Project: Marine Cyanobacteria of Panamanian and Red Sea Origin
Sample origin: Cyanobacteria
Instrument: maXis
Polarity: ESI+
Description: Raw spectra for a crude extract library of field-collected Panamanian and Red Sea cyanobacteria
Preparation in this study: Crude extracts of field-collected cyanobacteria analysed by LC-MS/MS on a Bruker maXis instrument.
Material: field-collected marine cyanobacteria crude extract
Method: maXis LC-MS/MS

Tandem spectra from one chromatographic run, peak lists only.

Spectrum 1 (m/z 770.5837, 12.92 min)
msms = [
    (117.0303,19),
    (146.1164,47),
    (179.1872,21),
    (203.0883,20),
    (215.1372,19),
    (249.1554,21),
    (251.0855,20),
    (269.1018,45),
    (307.0814,23),
    (308.1508,23),
    (311.2919,23),
    (333.2079,39),
    (511.2898,31),
    (663.4031,100),
    (767.5396,34),
    (767.5812,30),
    (767.6665,19),
    (768.5440,32),
    (768.6111,31),
    (768.6619,23),
    (768.7834,19),
    (770.5730,95)
]

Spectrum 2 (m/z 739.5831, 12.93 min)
msms = [
    (205.0861,21),
    (233.0807,29),
    (251.0914,65),
    (262.1420,34),
    (269.1013,100),
    (270.1054,25),
    (280.1533,21),
    (288.1202,18),
    (290.1375,25),
    (305.1693,21),
    (308.1483,69),
    (381.2275,39),
    (438.2832,25),
    (460.2720,24),
    (493.3517,21),
    (553.3680,17),
    (572.3905,60),
    (630.3846,33),
    (632.4119,23),
    (662.5256,15),
    (665.4920,22),
    (684.5153,58)
]

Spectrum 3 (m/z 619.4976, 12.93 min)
msms = [
    (123.0813,4),
    (135.1191,2),
    (140.0739,2),
    (151.0163,2),
    (155.1824,3),
    (159.1112,2),
    (263.1608,26),
    (264.1653,6),
    (313.2682,3),
    (318.2361,3),
    (363.2511,62),
    (364.2556,17),
    (366.2513,2),
    (397.3165,3),
    (574.4048,3),
    (585.4377,2),
    (615.9485,3),
    (616.4448,3),
    (616.5736,3),
    (617.4540,9),
    (617.5792,2),
    (619.4900,100)
]

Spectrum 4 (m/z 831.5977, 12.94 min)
msms = [
    (249.1120,7),
    (259.0991,7),
    (277.1071,18),
    (294.1348,4),
    (295.1178,13),
    (296.1226,6),
    (307.1696,4),
    (316.1538,5),
    (334.1669,9),
    (350.1594,6),
    (426.2529,6),
    (538.3732,6),
    (661.3987,4),
    (719.4685,13),
    (720.4681,5),
    (768.5449,4),
    (770.5500,14),
    (827.6068,5),
    (828.5562,29),
    (828.7722,5),
    (829.5736,18),
    (831.5894,100)
]

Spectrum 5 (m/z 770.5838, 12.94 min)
msms = [
    (128.1116,20),
    (146.1197,27),
    (185.1109,22),
    (235.0918,22),
    (251.0909,19),
    (263.0893,22),
    (269.0963,27),
    (382.1537,23),
    (435.2862,20),
    (477.2118,26),
    (491.1726,27),
    (551.2628,22),
    (568.3563,19),
    (623.4096,20),
    (645.3864,21),
    (663.4003,50),
    (767.5038,26),
    (767.5993,30),
    (767.6400,21),
    (768.5930,32),
    (768.7285,21),
    (770.5726,100)
]

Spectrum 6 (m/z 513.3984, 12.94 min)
msms = [
    (209.1463,6),
    (318.7975,5),
    (467.3487,40),
    (468.3522,12),
    (471.7845,6),
    (481.3719,9),
    (510.2510,10),
    (510.5036,7),
    (511.2582,5),
    (511.3900,8),
    (513.3925,100)
]

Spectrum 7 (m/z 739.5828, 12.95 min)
msms = [
    (205.0870,24),
    (216.1394,25),
    (233.0795,37),
    (234.1492,24),
    (244.1319,40),
    (251.0912,53),
    (260.1274,22),
    (262.1439,51),
    (269.1029,100),
    (280.1545,25),
    (288.1205,28),
    (290.1400,40),
    (308.1491,88),
    (381.2286,28),
    (460.2639,28),
    (550.4033,26),
    (572.3913,69),
    (632.4102,41),
    (665.4978,30),
    (682.5046,23),
    (684.5107,64),
    (737.5024,25)
]

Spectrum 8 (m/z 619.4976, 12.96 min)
msms = [
    (138.1048,1),
    (195.1435,3),
    (219.1818,1),
    (241.1820,1),
    (242.1858,2),
    (252.2701,1),
    (263.1625,34),
    (264.1659,5),
    (266.1800,2),
    (299.1976,2),
    (317.2051,7),
    (318.2143,2),
    (319.2230,2),
    (339.1904,1),
    (345.2353,2),
    (363.2509,58),
    (364.2546,14),
    (365.2578,2),
    (599.4032,1),
    (606.6331,1),
    (617.4567,3),
    (619.4915,100)
]

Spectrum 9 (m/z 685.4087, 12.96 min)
msms = [
    (245.1973,8),
    (293.2067,25),
    (310.2547,11),
    (313.2701,14),
    (342.0155,8),
    (349.2375,7),
    (359.0294,17),
    (391.3087,6),
    (493.3030,7),
    (605.4758,79),
    (606.4789,29),
    (607.4776,9),
    (609.2398,7),
    (643.4204,6),
    (681.5085,6),
    (681.6381,6),
    (682.4942,8),
    (683.3027,17),
    (683.4283,9),
    (683.5218,9),
    (683.6284,8),
    (685.3998,100)
]

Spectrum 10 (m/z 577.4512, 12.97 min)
msms = [
    (146.1156,3),
    (177.1116,4),
    (237.1428,5),
    (295.1871,12),
    (296.1928,2),
    (299.2668,2),
    (310.3147,3),
    (381.3216,4),
    (443.3509,3),
    (463.2982,4),
    (529.2321,4),
    (535.2518,5),
    (535.3889,3),
    (550.2587,4),
    (574.4026,6),
    (574.5067,4),
    (575.4306,17),
    (575.5223,8),
    (577.4441,100)
]

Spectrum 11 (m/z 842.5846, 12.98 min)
msms = [
    (254.1546,5),
    (272.1650,3),
    (282.1476,6),
    (300.1583,12),
    (301.1609,3),
    (318.1690,16),
    (328.1545,9),
    (346.1645,43),
    (347.1692,9),
    (348.1680,2),
    (364.1749,9),
    (365.1775,3),
    (610.4041,4),
    (670.4215,10),
    (671.4314,4),
    (722.5275,3),
    (730.4465,7),
    (782.5501,16),
    (783.5585,11),
    (784.5604,3),
    (839.6109,2),
    (842.5734,100)
]

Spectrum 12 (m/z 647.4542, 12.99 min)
msms = [
    (193.0477,4),
    (211.0583,14),
    (213.0766,5),
    (263.1634,4),
    (284.2907,5),
    (309.2409,4),
    (313.2725,5),
    (363.1755,6),
    (363.2549,10),
    (364.2576,4),
    (423.2045,5),
    (475.3033,5),
    (476.3130,4),
    (535.3218,6),
    (536.3370,7),
    (565.4978,5),
    (587.4214,9),
    (632.6317,9),
    (644.4465,3),
    (645.4073,11),
    (645.5033,44),
    (647.4465,100)
]

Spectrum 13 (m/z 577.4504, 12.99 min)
msms = [
    (146.1159,3),
    (156.1052,2),
    (185.1295,4),
    (225.0787,4),
    (237.1400,5),
    (238.1550,3),
    (295.1875,24),
    (296.1866,4),
    (297.1940,3),
    (509.2523,3),
    (531.4108,4),
    (535.2434,3),
    (535.4011,4),
    (536.3921,2),
    (574.5196,3),
    (575.3772,4),
    (575.4231,11),
    (575.5154,6),
    (577.4422,100)
]

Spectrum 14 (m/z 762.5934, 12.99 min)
msms = [
    (122.0980,15),
    (124.0871,12),
    (288.1202,10),
    (346.1627,12),
    (364.1809,11),
    (418.2635,10),
    (436.2685,11),
    (437.2669,11),
    (477.2991,10),
    (492.3304,12),
    (538.3297,11),
    (549.3888,12),
    (604.4617,10),
    (649.3976,11),
    (650.4629,15),
    (651.4672,13),
    (758.5518,13),
    (759.3894,11),
    (759.5745,14),
    (760.5280,65),
    (760.6657,11),
    (762.5897,100)
]

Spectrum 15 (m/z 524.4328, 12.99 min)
msms = [
    (426.3714,2),
    (481.3579,13),
    (482.3783,6),
    (483.3826,3),
    (522.4235,3),
    (522.5945,22),
    (524.4268,100)
]

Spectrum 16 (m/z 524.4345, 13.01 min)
msms = [
    (157.1085,3),
    (257.1326,3),
    (271.2839,3),
    (481.3583,7),
    (482.3653,3),
    (483.3566,2),
    (522.5974,10),
    (524.4295,100)
]

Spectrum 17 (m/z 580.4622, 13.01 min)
msms = [
    (158.1122,2),
    (161.0599,2),
    (179.0650,2),
    (216.0954,2),
    (225.0735,3),
    (295.1941,5),
    (351.2601,1),
    (353.2816,2),
    (451.3711,2),
    (536.4068,2),
    (577.3886,4),
    (577.4468,16),
    (578.4444,9),
    (578.5812,2),
    (578.6594,4),
    (580.4537,100)
]

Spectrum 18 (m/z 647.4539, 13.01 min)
msms = [
    (121.1059,8),
    (211.0596,9),
    (250.2085,7),
    (262.1090,11),
    (263.1618,8),
    (266.2872,9),
    (309.2381,8),
    (363.2494,18),
    (364.1685,14),
    (389.1670,8),
    (423.1928,13),
    (475.3130,10),
    (535.3242,12),
    (537.3395,14),
    (587.4229,10),
    (588.4350,10),
    (632.6317,13),
    (644.2077,7),
    (644.4589,12),
    (645.4103,22),
    (645.5014,55),
    (647.4473,100)
]

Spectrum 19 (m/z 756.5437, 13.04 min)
msms = [
    (118.1209,6),
    (122.0963,15),
    (123.0966,3),
    (124.0875,3),
    (235.1032,2),
    (237.1402,2),
    (265.1205,3),
    (274.1392,5),
    (302.1388,5),
    (313.2789,3),
    (320.1494,8),
    (321.1513,3),
    (331.2424,2),
    (571.4101,2),
    (584.3932,4),
    (644.4205,6),
    (696.5236,3),
    (753.4746,3),
    (753.5667,6),
    (753.7184,3),
    (754.5699,6),
    (756.5385,100)
]

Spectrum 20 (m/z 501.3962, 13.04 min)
msms = [
    (455.3406,9),
    (456.3502,5),
    (469.3694,26),
    (470.3718,22),
    (499.3193,5),
    (499.3623,13),
    (499.4548,5),
    (501.3901,100)
]

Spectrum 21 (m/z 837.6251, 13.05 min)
msms = [
    (173.0569,10),
    (259.0912,9),
    (282.1490,10),
    (295.1197,13),
    (300.1594,27),
    (318.1710,28),
    (328.1559,28),
    (346.1650,100),
    (347.1688,27),
    (364.1753,28),
    (476.3024,8),
    (498.2952,11),
    (558.3122,13),
    (670.4276,14),
    (671.4295,9),
    (722.5327,10),
    (730.4440,31),
    (782.5527,55),
    (783.5542,14),
    (833.5448,22),
    (834.5635,18),
    (835.5493,12)
]

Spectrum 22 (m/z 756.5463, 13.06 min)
msms = [
    (118.1225,6),
    (122.0965,9),
    (246.1477,6),
    (256.1341,5),
    (265.1127,3),
    (274.1443,4),
    (292.1555,4),
    (302.1353,6),
    (317.1749,7),
    (320.1504,23),
    (321.1532,4),
    (472.2614,5),
    (473.2651,3),
    (532.2921,3),
    (584.3884,14),
    (585.3940,6),
    (644.4158,7),
    (696.5149,11),
    (697.5146,7),
    (753.5604,3),
    (754.7311,2),
    (756.5365,100)
]

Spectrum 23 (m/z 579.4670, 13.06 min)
msms = [
    (128.1103,21),
    (133.0732,26),
    (161.0606,37),
    (162.1246,16),
    (165.1612,28),
    (189.0499,23),
    (207.0638,42),
    (208.0664,23),
    (225.0746,100),
    (243.0852,43),
    (338.1448,17),
    (355.2121,47),
    (419.2123,17),
    (509.2241,16),
    (563.5169,26),
    (576.3646,28),
    (576.4287,23),
    (576.5537,26),
    (577.3849,25),
    (577.4483,70)
]

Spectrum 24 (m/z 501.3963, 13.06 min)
msms = [
    (389.3678,5),
    (455.3476,8),
    (469.3655,18),
    (470.3625,5),
    (484.4840,4),
    (485.3624,6),
    (501.3896,100)
]

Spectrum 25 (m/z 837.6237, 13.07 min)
msms = [
    (173.0591,23),
    (203.1046,33),
    (254.1539,21),
    (300.1599,26),
    (302.1738,23),
    (310.1425,22),
    (318.1698,28),
    (328.1503,31),
    (346.1647,100),
    (347.1703,32),
    (364.1743,45),
    (670.4227,36),
    (722.5208,30),
    (723.5201,21),
    (730.4593,22),
    (782.5500,80),
    (783.5646,35),
    (833.5411,30),
    (833.6091,63),
    (834.5663,49),
    (834.6108,39),
    (835.5762,60)
]

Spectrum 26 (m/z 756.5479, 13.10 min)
msms = [
    (228.1400,3),
    (246.1502,4),
    (256.1338,7),
    (257.1385,2),
    (274.1442,10),
    (275.1487,2),
    (284.1298,2),
    (292.1538,5),
    (302.1401,8),
    (317.1733,3),
    (320.1517,33),
    (321.1550,5),
    (472.2682,8),
    (501.3164,2),
    (532.2920,3),
    (584.3937,15),
    (585.3988,6),
    (644.4150,11),
    (645.4153,6),
    (696.5186,17),
    (697.5235,8),
    (756.5408,100)
]

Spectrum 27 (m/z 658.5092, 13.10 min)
msms = [
    (151.0752,4),
    (161.0594,6),
    (179.0706,7),
    (181.0866,4),
    (207.0655,15),
    (225.0766,64),
    (226.0794,7),
    (243.0868,4),
    (377.1936,8),
    (434.2501,11),
    (435.2593,4),
    (437.2192,4),
    (489.3189,14),
    (546.3776,24),
    (547.3810,9),
    (548.3800,4),
    (549.3415,12),
    (550.3408,5),
    (601.4432,11),
    (602.4468,5),
    (656.4898,5),
    (658.5040,100)
]

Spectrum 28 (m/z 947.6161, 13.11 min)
msms = [
    (146.1175,11),
    (217.1058,10),
    (309.1315,9),
    (331.1203,14),
    (337.1284,26),
    (341.0941,9),
    (355.1365,10),
    (359.1071,13),
    (377.1293,18),
    (434.1776,10),
    (451.2009,12),
    (661.4713,12),
    (671.1783,10),
    (756.5397,9),
    (884.6201,9),
    (887.5803,26),
    (888.5814,13),
    (889.6095,13),
    (943.6656,10),
    (944.6450,61),
    (945.6548,25),
    (947.6041,100)
]

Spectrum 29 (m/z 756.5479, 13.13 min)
msms = [
    (228.1387,3),
    (246.1511,3),
    (256.1330,7),
    (274.1439,9),
    (275.1443,2),
    (292.1543,4),
    (302.1376,5),
    (320.1501,22),
    (321.1525,5),
    (472.2661,5),
    (501.3167,3),
    (502.3187,2),
    (532.2856,3),
    (584.3909,16),
    (585.3949,4),
    (644.4122,15),
    (645.4172,5),
    (646.4160,2),
    (696.5169,18),
    (697.5177,6),
    (698.5229,2),
    (756.5384,100)
]

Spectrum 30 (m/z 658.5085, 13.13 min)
msms = [
    (133.0644,8),
    (179.0687,19),
    (197.0816,7),
    (207.0648,38),
    (225.0768,95),
    (226.0795,11),
    (337.1979,13),
    (338.2081,8),
    (355.2141,9),
    (377.1925,14),
    (434.2523,9),
    (437.2164,15),
    (467.3345,11),
    (489.3183,39),
    (490.3167,12),
    (546.3697,22),
    (547.3793,8),
    (549.3416,34),
    (601.4456,19),
    (602.4440,8),
    (656.4851,20),
    (658.4999,100)
]

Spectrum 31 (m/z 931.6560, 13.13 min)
msms = [
    (277.1086,11),
    (287.0882,10),
    (295.1193,8),
    (305.1015,18),
    (323.1126,26),
    (324.1241,8),
    (325.1336,8),
    (344.1791,11),
    (362.1567,9),
    (372.1794,12),
    (390.1953,11),
    (563.3683,8),
    (759.5019,13),
    (868.6620,8),
    (869.6240,8),
    (871.6357,9),
    (872.6302,14),
    (873.6198,7),
    (928.6104,22),
    (928.6805,49),
    (929.6656,61),
    (931.6469,100)
]

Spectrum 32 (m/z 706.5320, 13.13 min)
msms = [
    (177.0869,7),
    (260.1390,6),
    (279.1991,5),
    (324.1350,7),
    (336.2166,9),
    (380.2093,6),
    (392.2790,5),
    (394.2462,5),
    (437.2722,6),
    (438.2799,8),
    (448.3397,5),
    (465.2793,5),
    (495.2794,6),
    (495.3387,7),
    (550.4032,11),
    (551.4085,6),
    (594.3982,10),
    (703.4932,17),
    (703.5534,8),
    (703.6967,5),
    (704.5026,7),
    (706.5240,100)
]

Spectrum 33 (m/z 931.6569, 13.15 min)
msms = [
    (241.0895,24),
    (259.0954,13),
    (277.1064,30),
    (278.1128,12),
    (295.1139,13),
    (305.1005,27),
    (323.1107,100),
    (324.1123,19),
    (326.1702,15),
    (372.1827,40),
    (373.1867,13),
    (390.1870,16),
    (391.1962,19),
    (759.4962,18),
    (819.5176,16),
    (868.5677,12),
    (869.6242,18),
    (871.6255,29),
    (872.6285,18),
    (928.6120,39),
    (928.6810,62),
    (929.6383,48)
]

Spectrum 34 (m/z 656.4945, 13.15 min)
msms = [
    (179.0697,27),
    (207.0640,79),
    (225.0751,95),
    (320.1005,30),
    (327.9947,26),
    (361.2343,33),
    (415.2277,30),
    (432.2305,85),
    (434.2553,52),
    (437.2126,32),
    (467.3324,33),
    (468.3375,29),
    (489.3200,72),
    (544.3582,72),
    (545.3622,35),
    (546.3789,100),
    (547.3757,30),
    (549.3392,70),
    (601.4380,58),
    (653.5196,75),
    (653.5833,33),
    (654.0866,29)
]

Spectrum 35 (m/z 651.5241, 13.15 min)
msms = [
    (171.1349,19),
    (172.1154,27),
    (225.0739,28),
    (264.1266,22),
    (339.2521,67),
    (340.3478,30),
    (351.1467,18),
    (395.2753,38),
    (432.2317,31),
    (467.3336,20),
    (544.3561,37),
    (551.3137,20),
    (607.4021,30),
    (632.6369,26),
    (633.6420,18),
    (648.3832,23),
    (648.4481,53),
    (648.5051,36),
    (649.3370,17),
    (649.4520,100),
    (649.5652,22),
    (649.6309,26)
]

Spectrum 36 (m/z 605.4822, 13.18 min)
msms = [
    (215.0877,47),
    (311.2832,21),
    (392.1777,28),
    (417.3645,24),
    (439.1969,23),
    (495.2539,30),
    (496.2570,29),
    (602.4873,24),
    (603.3665,17),
    (603.4088,100),
    (603.4579,40),
    (603.5306,43)
]

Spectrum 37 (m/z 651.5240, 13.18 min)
msms = [
    (119.0906,5),
    (204.1446,6),
    (248.0660,7),
    (262.1070,10),
    (264.1281,5),
    (280.1160,5),
    (280.2628,7),
    (294.1238,5),
    (300.2975,5),
    (339.2472,10),
    (351.1396,6),
    (399.2204,4),
    (432.2335,5),
    (462.2574,5),
    (544.3663,9),
    (632.6200,5),
    (648.4478,18),
    (649.3853,7),
    (649.4424,18),
    (649.5016,6),
    (649.6245,6),
    (651.5156,100)
]

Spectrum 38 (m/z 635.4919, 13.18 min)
msms = [
    (82.8810,5),
    (161.0568,4),
    (243.0945,6),
    (264.2677,15),
    (280.1269,4),
    (282.2717,5),
    (296.1981,5),
    (353.2259,14),
    (354.2296,5),
    (355.2097,7),
    (357.2110,5),
    (467.3320,11),
    (617.3896,5),
    (618.6206,24),
    (619.6080,6),
    (632.4884,5),
    (632.6035,7),
    (632.8286,6),
    (633.4452,16),
    (633.4973,15),
    (633.5889,7),
    (635.4827,100)
]

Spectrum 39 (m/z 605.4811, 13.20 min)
msms = [
    (199.1638,3),
    (215.0887,5),
    (219.2468,3),
    (240.9594,2),
    (242.9595,4),
    (284.2561,4),
    (312.2864,3),
    (340.3261,5),
    (344.3586,4),
    (368.3512,4),
    (417.3683,2),
    (461.3597,2),
    (558.4085,2),
    (592.5947,2),
    (602.4559,2),
    (603.4103,7),
    (603.4691,3),
    (603.5264,2),
    (605.4752,100)
]

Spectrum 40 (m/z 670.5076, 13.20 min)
msms = [
    (106.0651,7),
    (177.0866,7),
    (231.1358,7),
    (239.0947,10),
    (316.1159,6),
    (334.1324,8),
    (407.2518,7),
    (428.2364,5),
    (446.2523,28),
    (447.2613,14),
    (503.3298,5),
    (537.4031,9),
    (558.3759,33),
    (559.3780,15),
    (560.3959,6),
    (569.4326,7),
    (659.9512,7),
    (666.6765,7),
    (668.7173,4),
    (670.5005,100)
]

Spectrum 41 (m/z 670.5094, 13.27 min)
msms = [
    (122.0944,2),
    (181.0441,1),
    (205.1439,2),
    (239.0861,2),
    (256.2285,2),
    (334.1279,8),
    (389.2612,2),
    (390.2701,2),
    (428.2370,7),
    (429.2500,2),
    (446.2556,13),
    (447.2557,8),
    (558.3807,22),
    (559.3803,12),
    (560.3962,1),
    (656.6231,1),
    (667.5054,4),
    (668.5219,3),
    (668.5667,3),
    (668.6094,1),
    (668.7079,2),
    (670.5038,100)
]

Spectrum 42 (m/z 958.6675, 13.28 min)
msms = [
    (263.0897,7),
    (287.1314,11),
    (303.1228,19),
    (321.1312,7),
    (331.1245,13),
    (343.1809,11),
    (349.1312,30),
    (350.1267,14),
    (367.1346,8),
    (388.1778,7),
    (406.1855,10),
    (433.1994,7),
    (564.2335,8),
    (676.3580,8),
    (784.4973,11),
    (841.5874,8),
    (896.6091,7),
    (901.6113,10),
    (938.2888,7),
    (955.6147,7),
    (956.6413,48),
    (958.6631,100)
]

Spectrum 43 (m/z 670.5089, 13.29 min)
msms = [
    (122.0963,5),
    (146.1179,3),
    (158.1201,6),
    (334.1248,9),
    (335.1500,3),
    (369.2868,4),
    (390.2734,4),
    (392.2155,8),
    (428.2402,7),
    (429.2456,5),
    (446.2507,20),
    (447.2486,10),
    (448.2589,3),
    (470.3983,3),
    (504.3344,3),
    (558.3777,65),
    (559.3831,29),
    (560.3859,6),
    (563.3584,4),
    (668.6404,3),
    (668.7003,3),
    (670.5037,100)
]

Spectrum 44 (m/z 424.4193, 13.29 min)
msms = [
    (352.3512,6),
    (378.3743,8),
    (405.1707,4),
    (421.2030,10),
    (422.2059,9),
    (424.4162,100)
]

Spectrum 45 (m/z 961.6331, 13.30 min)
msms = [
    (285.1095,10),
    (303.1219,18),
    (321.1310,14),
    (331.1173,14),
    (332.1232,7),
    (332.1910,7),
    (342.1700,7),
    (349.1317,42),
    (350.1320,15),
    (367.1453,12),
    (406.1788,10),
    (423.2048,11),
    (531.2787,7),
    (842.5686,7),
    (849.4937,7),
    (898.6330,18),
    (901.6080,13),
    (902.6176,13),
    (957.6556,15),
    (958.6631,100),
    (959.6628,94),
    (961.6254,85)
]

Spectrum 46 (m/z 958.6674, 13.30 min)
msms = [
    (285.1128,5),
    (303.1258,5),
    (314.1764,4),
    (321.1376,9),
    (331.1145,6),
    (343.1610,5),
    (349.1281,33),
    (350.1270,7),
    (360.1838,5),
    (367.1401,4),
    (377.1933,5),
    (389.1983,5),
    (405.1870,7),
    (406.1848,10),
    (896.6188,6),
    (897.6103,4),
    (898.6361,9),
    (900.6290,5),
    (901.6052,7),
    (902.6028,7),
    (956.6461,20),
    (958.6584,100)
]

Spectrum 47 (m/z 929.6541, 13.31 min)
msms = [
    (305.0989,10),
    (323.1130,22),
    (349.1753,11),
    (354.1749,15),
    (390.1868,9),
    (461.3015,11),
    (545.3587,9),
    (563.3663,12),
    (591.4338,11),
    (605.3844,11),
    (757.4996,11),
    (809.6085,10),
    (848.6580,11),
    (869.6237,54),
    (870.6187,25),
    (871.6188,13),
    (872.6298,10),
    (925.5914,9),
    (926.6786,16),
    (927.5889,11),
    (927.6573,11),
    (929.6460,100)
]

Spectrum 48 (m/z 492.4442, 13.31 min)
msms = [
    (489.3008,7),
    (490.3333,4),
    (492.4387,100)
]

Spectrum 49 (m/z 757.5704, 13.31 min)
msms = [
    (149.0583,8),
    (247.1357,9),
    (289.2075,8),
    (302.1372,10),
    (320.1567,14),
    (322.1875,10),
    (431.2504,23),
    (432.2628,17),
    (470.2789,8),
    (515.3776,16),
    (516.3818,14),
    (545.3664,8),
    (570.4088,10),
    (645.4501,16),
    (646.4316,9),
    (647.4536,7),
    (754.6560,11),
    (755.5259,14),
    (755.5941,9),
    (755.6576,8),
    (755.7263,9),
    (757.5666,100)
]

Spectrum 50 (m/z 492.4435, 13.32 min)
msms = [
    (155.0391,5),
    (177.0882,4),
    (378.2799,5),
    (489.3457,3),
    (490.3515,4),
    (490.4071,3),
    (492.4403,100)
]

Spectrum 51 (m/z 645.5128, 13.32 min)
msms = [
    (107.0856,5),
    (213.0797,6),
    (244.1618,5),
    (263.1584,22),
    (264.1658,10),
    (315.1855,4),
    (361.2339,24),
    (362.2400,14),
    (363.2449,8),
    (365.2047,5),
    (481.2522,3),
    (605.1589,5),
    (608.4180,20),
    (609.4278,7),
    (641.4877,3),
    (642.3541,5),
    (642.5112,7),
    (643.4574,14),
    (643.5823,6),
    (645.5049,100)
]

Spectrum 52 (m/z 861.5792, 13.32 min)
msms = [
    (128.1068,12),
    (237.1086,8),
    (241.0857,9),
    (265.1071,10),
    (269.0762,10),
    (275.0976,9),
    (293.1000,22),
    (305.1011,12),
    (311.1126,19),
    (333.0972,12),
    (343.1561,8),
    (351.1080,21),
    (670.4673,10),
    (749.4535,11),
    (801.5471,25),
    (802.5594,13),
    (803.5488,19),
    (804.5773,9),
    (857.5961,9),
    (858.6090,22),
    (859.6160,25),
    (861.5712,100)
]

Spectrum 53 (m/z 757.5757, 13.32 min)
msms = [
    (193.0997,4),
    (219.0682,5),
    (223.0610,5),
    (274.1438,5),
    (281.0525,5),
    (320.1494,5),
    (355.0699,4),
    (431.2550,9),
    (432.2308,13),
    (515.3802,8),
    (516.3743,5),
    (561.3869,6),
    (575.4221,5),
    (584.8862,4),
    (627.4327,4),
    (645.4445,16),
    (646.4415,8),
    (647.4550,4),
    (755.5217,4),
    (755.5648,11),
    (755.7142,5),
    (757.5685,100)
]

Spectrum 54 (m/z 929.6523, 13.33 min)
msms = [
    (122.0996,12),
    (221.0027,10),
    (277.1014,16),
    (279.1764,10),
    (305.1020,12),
    (323.1115,21),
    (349.1706,10),
    (372.1913,9),
    (433.2299,9),
    (461.3268,8),
    (479.3076,17),
    (563.3670,9),
    (759.4941,8),
    (847.6417,9),
    (869.6140,38),
    (870.6189,25),
    (871.6246,32),
    (926.6533,14),
    (926.7332,11),
    (926.8659,10),
    (927.6659,21),
    (929.6461,100)
]

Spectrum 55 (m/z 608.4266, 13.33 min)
msms = [
    (146.1177,5),
    (312.2879,7),
    (313.2982,4),
    (340.3200,27),
    (341.3316,8),
    (349.2342,4),
    (354.3174,5),
    (368.3549,8),
    (369.3518,5),
    (370.3668,4),
    (558.7504,6),
    (592.6026,6),
    (593.4894,4),
    (593.5791,4),
    (605.4205,13),
    (605.4787,12),
    (605.6223,4),
    (606.3760,5),
    (606.4694,12),
    (608.4206,100)
]

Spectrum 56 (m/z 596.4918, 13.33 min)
msms = [
    (128.1068,10),
    (238.2440,7),
    (285.1797,8),
    (312.3251,5),
    (593.4593,9),
    (594.5485,6),
    (596.4867,100)
]

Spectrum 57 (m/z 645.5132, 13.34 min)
msms = [
    (107.0835,6),
    (135.1181,6),
    (165.1639,4),
    (195.0955,4),
    (202.0783,5),
    (213.0716,7),
    (239.2917,4),
    (263.1317,6),
    (263.1631,37),
    (264.1690,4),
    (315.1924,6),
    (361.2351,48),
    (362.2410,20),
    (388.2299,5),
    (608.4240,16),
    (608.5095,4),
    (609.4173,9),
    (632.6459,4),
    (642.3431,6),
    (643.4358,17),
    (643.5136,9),
    (645.5071,100)
]

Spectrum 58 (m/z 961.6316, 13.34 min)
msms = [
    (267.1030,10),
    (285.1100,6),
    (303.1254,7),
    (313.1022,9),
    (321.1308,7),
    (331.1209,17),
    (349.1281,34),
    (350.1339,6),
    (367.1368,9),
    (388.1745,8),
    (406.1888,9),
    (423.2078,10),
    (841.5683,7),
    (898.6275,9),
    (899.6483,10),
    (900.6358,6),
    (901.6045,15),
    (902.5998,10),
    (957.6442,9),
    (958.6608,85),
    (959.6631,59),
    (961.6222,100)
]

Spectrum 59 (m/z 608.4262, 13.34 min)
msms = [
    (146.1164,9),
    (284.2664,6),
    (311.3015,5),
    (312.2929,11),
    (313.2780,5),
    (340.3255,32),
    (341.3264,5),
    (349.2443,8),
    (351.2477,7),
    (479.2067,6),
    (592.5009,5),
    (605.4338,19),
    (605.4821,31),
    (606.4767,16),
    (608.4199,100)
]

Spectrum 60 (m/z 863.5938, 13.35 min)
msms = [
    (128.1097,9),
    (175.0745,11),
    (247.0942,13),
    (269.0824,9),
    (275.0927,10),
    (293.1008,34),
    (294.1047,14),
    (305.1022,20),
    (309.0994,10),
    (311.1099,36),
    (312.1168,11),
    (361.1552,9),
    (367.1773,9),
    (687.4798,10),
    (747.4736,11),
    (801.5458,21),
    (802.5630,16),
    (803.5687,21),
    (860.5807,9),
    (861.5690,100),
    (861.6586,9),
    (863.5870,88)
]
